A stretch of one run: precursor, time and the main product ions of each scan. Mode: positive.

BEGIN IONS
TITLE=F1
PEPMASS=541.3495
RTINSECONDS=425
541.3494 100
133.0853 3
89.0599 2
538.8468 2
538.3408 2
539.3517 1
177.1133 1
102.0681 1
319.2212 1
433.1956 1
END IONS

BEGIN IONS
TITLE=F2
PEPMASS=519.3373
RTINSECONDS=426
517.3757 100
519.3364 76
END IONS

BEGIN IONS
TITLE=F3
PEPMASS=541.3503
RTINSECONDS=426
541.3494 100
133.0855 2
538.8387 2
89.0596 1
177.1114 1
538.3450 1
539.3446 1
END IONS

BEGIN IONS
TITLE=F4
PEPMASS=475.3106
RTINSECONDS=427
473.3494 100
475.3097 86
472.3007 4
472.8030 3
END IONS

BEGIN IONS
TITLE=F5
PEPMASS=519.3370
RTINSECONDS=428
519.3369 100
517.3749 51
516.3300 3
516.8308 2
89.0598 1
133.0862 1
END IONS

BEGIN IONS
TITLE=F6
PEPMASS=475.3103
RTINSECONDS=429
475.3092 100
473.3492 58
472.3023 5
472.8011 3
89.0595 3
133.0865 2
331.1935 1
177.1130 1
END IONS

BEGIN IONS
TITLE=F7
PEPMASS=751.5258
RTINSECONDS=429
751.5253 100
END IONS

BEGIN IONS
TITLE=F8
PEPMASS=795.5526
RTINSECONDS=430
795.5524 100
END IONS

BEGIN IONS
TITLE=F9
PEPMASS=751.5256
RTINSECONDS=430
751.5255 100
END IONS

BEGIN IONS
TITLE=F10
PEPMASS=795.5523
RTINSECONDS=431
795.5523 100
END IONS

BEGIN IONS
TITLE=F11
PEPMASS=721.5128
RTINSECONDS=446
721.5131 100
719.4946 1
325.2022 1
END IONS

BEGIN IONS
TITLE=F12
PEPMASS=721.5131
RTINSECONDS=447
721.5131 100
719.5007 1
719.4484 1
END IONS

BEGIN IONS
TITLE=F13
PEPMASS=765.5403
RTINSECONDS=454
765.5410 100
763.5165 1
367.1948 1
337.1066 1
762.4730 1
END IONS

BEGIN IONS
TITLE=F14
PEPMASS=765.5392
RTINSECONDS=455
765.5400 100
367.1882 1
762.5076 1
763.4810 1
311.2575 1
END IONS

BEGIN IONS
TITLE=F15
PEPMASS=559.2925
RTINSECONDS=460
559.2925 100
439.3414 4
557.4078 3
479.3357 3
142.9387 1
440.3421 1
557.2678 1
480.3363 1
556.3724 1
557.3291 1
239.0865 1
END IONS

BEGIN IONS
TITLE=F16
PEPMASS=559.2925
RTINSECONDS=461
559.2927 100
439.3450 5
557.4069 3
133.0857 2
557.3625 2
440.3466 2
479.3324 2
142.9386 1
519.3076 1
89.0597 1
556.3582 1
497.2683 1
177.1134 1
443.3310 1
455.3405 1
503.3667 1
END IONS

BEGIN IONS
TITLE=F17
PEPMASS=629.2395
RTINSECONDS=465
629.2399 100
261.1108 37
409.1295 33
546.4108 32
507.1994 15
410.1290 12
545.4026 8
508.2052 8
547.4113 6
627.4449 6
262.1194 5
287.0899 5
627.4019 5
626.4057 4
337.1015 3
548.4127 3
592.3719 3
627.3298 3
END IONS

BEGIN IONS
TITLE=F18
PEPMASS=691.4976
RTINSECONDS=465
691.4997 100
689.4838 5
571.4164 2
395.3656 1
688.4741 1
184.0753 1
631.4169 1
688.3724 1
END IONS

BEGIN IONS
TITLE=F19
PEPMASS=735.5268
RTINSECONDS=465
735.5270 100
733.5048 6
732.4990 2
615.4385 1
733.4231 1
616.4341 1
END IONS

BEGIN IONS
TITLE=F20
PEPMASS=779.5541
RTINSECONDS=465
779.5544 100
777.5416 5
776.5192 3
351.2481 1
END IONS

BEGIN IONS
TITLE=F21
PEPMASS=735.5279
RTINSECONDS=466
735.5276 100
733.5138 4
733.4564 3
615.4442 2
732.4984 2
732.4515 1
END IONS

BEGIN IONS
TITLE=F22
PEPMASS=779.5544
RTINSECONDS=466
779.5546 100
777.5273 4
776.5204 3
777.4541 2
531.2716 2
698.4461 1
END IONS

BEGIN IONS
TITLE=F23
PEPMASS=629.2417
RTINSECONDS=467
629.2385 100
409.1290 50
261.1111 46
627.4512 29
627.4129 19
507.1991 14
410.1339 12
546.4084 11
262.1109 11
626.3482 10
189.0154 9
243.1021 8
626.4001 8
531.2628 7
547.4102 6
411.1294 6
287.0863 6
END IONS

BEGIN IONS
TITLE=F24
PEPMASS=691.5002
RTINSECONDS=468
691.5012 100
689.4874 4
688.4686 2
571.4290 2
133.0857 1
89.0597 1
177.1133 1
572.4349 1
158.9627 1
108.0840 1
END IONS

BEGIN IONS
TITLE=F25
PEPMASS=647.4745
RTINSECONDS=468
647.4745 100
645.4532 3
337.1067 3
645.4019 2
644.4411 1
531.2684 1
338.1076 1
END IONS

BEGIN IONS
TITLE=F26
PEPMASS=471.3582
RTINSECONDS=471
453.3394 100
383.3335 42
454.3412 38
425.3442 36
426.3455 7
384.3390 7
259.2073 6
435.3298 6
469.3486 6
137.1321 5
367.3013 5
407.3303 5
436.3299 4
149.1313 4
455.3441 4
171.1153 4
245.1862 4
189.1664 3
END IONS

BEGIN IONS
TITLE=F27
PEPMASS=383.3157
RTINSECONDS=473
383.3162 100
381.3299 35
127.0315 7
347.2881 6
145.0437 6
363.3167 5
129.0447 5
111.0362 4
365.3064 4
119.0857 4
80.9488 3
147.1150 3
END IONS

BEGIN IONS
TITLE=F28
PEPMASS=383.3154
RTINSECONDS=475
383.3142 100
381.3346 20
363.3185 5
111.0385 5
145.0414 3
131.0294 3
345.2840 2
END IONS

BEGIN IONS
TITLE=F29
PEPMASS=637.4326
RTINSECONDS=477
637.4327 100
634.4470 5
635.4203 4
635.3701 3
411.3659 3
179.1080 1
634.9172 1
END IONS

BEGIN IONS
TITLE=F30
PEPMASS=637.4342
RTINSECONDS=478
637.4332 100
634.4639 5
635.4482 5
635.4120 4
133.1013 2
634.4070 2
519.2572 2
337.1142 1
END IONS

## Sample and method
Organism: Homo sapiens
Acquired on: maXis
Material: rectal swab
Method: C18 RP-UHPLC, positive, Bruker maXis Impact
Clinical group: pregnant
Treatment: after probiotic supplement
Title: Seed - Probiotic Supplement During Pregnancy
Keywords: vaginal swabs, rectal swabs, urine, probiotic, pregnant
